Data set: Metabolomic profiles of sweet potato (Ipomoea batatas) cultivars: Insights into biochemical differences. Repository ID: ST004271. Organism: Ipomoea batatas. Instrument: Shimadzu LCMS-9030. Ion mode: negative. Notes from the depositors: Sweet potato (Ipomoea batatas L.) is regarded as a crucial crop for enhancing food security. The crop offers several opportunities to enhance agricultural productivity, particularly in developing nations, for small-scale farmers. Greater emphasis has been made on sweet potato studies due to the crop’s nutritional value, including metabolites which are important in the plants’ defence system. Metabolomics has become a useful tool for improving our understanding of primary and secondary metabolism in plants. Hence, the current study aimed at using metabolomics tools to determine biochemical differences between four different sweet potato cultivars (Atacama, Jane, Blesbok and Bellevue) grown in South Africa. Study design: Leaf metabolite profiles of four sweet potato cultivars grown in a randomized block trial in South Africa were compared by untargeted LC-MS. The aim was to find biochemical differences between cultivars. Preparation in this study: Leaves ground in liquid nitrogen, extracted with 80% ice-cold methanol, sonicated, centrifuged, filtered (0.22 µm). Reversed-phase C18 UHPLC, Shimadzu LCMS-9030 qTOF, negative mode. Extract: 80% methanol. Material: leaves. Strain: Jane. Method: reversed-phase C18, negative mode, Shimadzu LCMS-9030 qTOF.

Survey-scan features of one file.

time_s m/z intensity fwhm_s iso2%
235 900.2287 1.1e3 5 -
235 603.2496 9.9e2 4 -
235 829.0955 9.0e2 3 -
235 607.1322 1.9e3 6 -
235 945.2721 1.6e3 6 -
235 882.2969 1.4e3 3 -
235 922.1595 1.2e3 2 -
235 557.2581 1.1e3 2 -
235 601.4574 9.3e2 1 -
235 921.9316 9.0e2 2 -
235 515.6835 2.8e3 3 -
235 353.0358 2.2e3 3 -
235 601.2394 2.1e3 3 -
235 347.0778 1.8e3 2 -
235 695.2948 1.7e3 1 -
235 863.1697 1.6e3 6 -
235 506.1029 1.5e3 6 -
235 723.1590 1.3e3 11 -
235 922.0948 1.2e3 2 -
235 922.4522 1.0e3 2 -
236 549.0893 2.4e3 7 -
236 935.2301 1.9e3 4 -
236 515.5498 1.7e3 1 -
236 503.1205 1.6e3 7 -
236 611.1184 1.2e3 6 -
236 922.3780 3.4e3 3 -
236 515.0263 2.7e3 2 -
236 406.1876 1.8e3 3 -
236 602.3784 1.1e3 1 -
236 339.1088 2.3e3 6 -
236 515.7327 1.6e3 1 -
236 305.9828 1.1e3 5 -
236 596.1388 1.0e3 7 -
236 895.1417 1.6e3 4 -
236 921.5472 1.2e3 2 -
236 515.0545 1.2e3 2 -
236 875.2057 9.3e2 13 -
237 601.2819 1.8e3 1 -
237 509.0880 1.7e3 5 -
237 405.7144 1.1e3 2 -
237 864.1717 9.7e2 5 -
237 225.0224 1.3e3 5 -
237 943.1970 1.2e3 4 -
237 858.1991 9.6e2 8 -
237 514.9992 2.4e3 3 -
237 306.9763 1.1e3 4 -
237 406.2870 9.3e2 4 -
237 955.2944 2.4e3 3 -
237 882.2797 1.9e3 3 -
237 999.2483 1.2e3 2 -
237 782.1672 1.1e3 6 -
237 717.1492 1.1e3 4 -
237 959.1592 1.1e3 4 -
238 915.2040 2.4e3 3 24
238 903.1073 2.1e3 5 -
238 405.6657 1.6e3 3 -
238 193.9804 1.2e3 5 -
238 194.2581 9.6e2 5 -
238 417.1774 2.9e3 4 -
238 649.1573 2.3e3 6 -
238 451.0711 1.6e3 4 -
238 498.1412 1.6e3 5 -
238 619.1693 9.8e2 5 -
238 515.7383 2.2e3 3 -
238 449.2034 1.9e3 3 -
238 461.2032 1.7e3 3 -
238 430.1473 1.5e3 5 -
238 487.1259 1.3e3 7 -
238 194.0133 1.2e3 6 -
238 541.1936 1.2e3 13 -
238 561.1996 9.7e2 4 -
238 194.2130 9.6e2 5 -
238 515.8680 9.5e2 4 -
238 406.2198 9.4e2 3 -
238 193.9139 9.3e2 5 -
238 513.2007 9.0e2 7 -
238 721.1807 8.8e2 2 -
238 134.0029 2.7e3 5 -
238 781.1650 2.6e3 4 -
238 461.1095 2.4e3 6 -
238 193.3434 2.4e3 5 -
238 693.2797 1.7e3 8 -
238 193.8794 1.3e3 6 -
238 193.9484 1.1e3 6 -
238 193.7006 1.1e3 4 -
238 229.0271 8.9e2 7 -
238 193.8151 8.8e2 4 -
238 193.3773 2.6e3 3 -
238 193.3618 2.1e3 4 -
238 193.3940 1.8e3 5 -
238 507.1517 1.7e3 6 -
238 193.7810 1.3e3 3 -
238 193.6859 1.1e3 4 -
238 194.1253 1.1e3 6 -
238 194.0283 1.0e3 5 -
238 693.1003 1.0e3 3 -
238 193.8322 1.0e3 1 -
238 194.2352 9.0e2 6 -
239 477.1049 3.1e3 6 -
239 551.2067 3.0e3 7 -
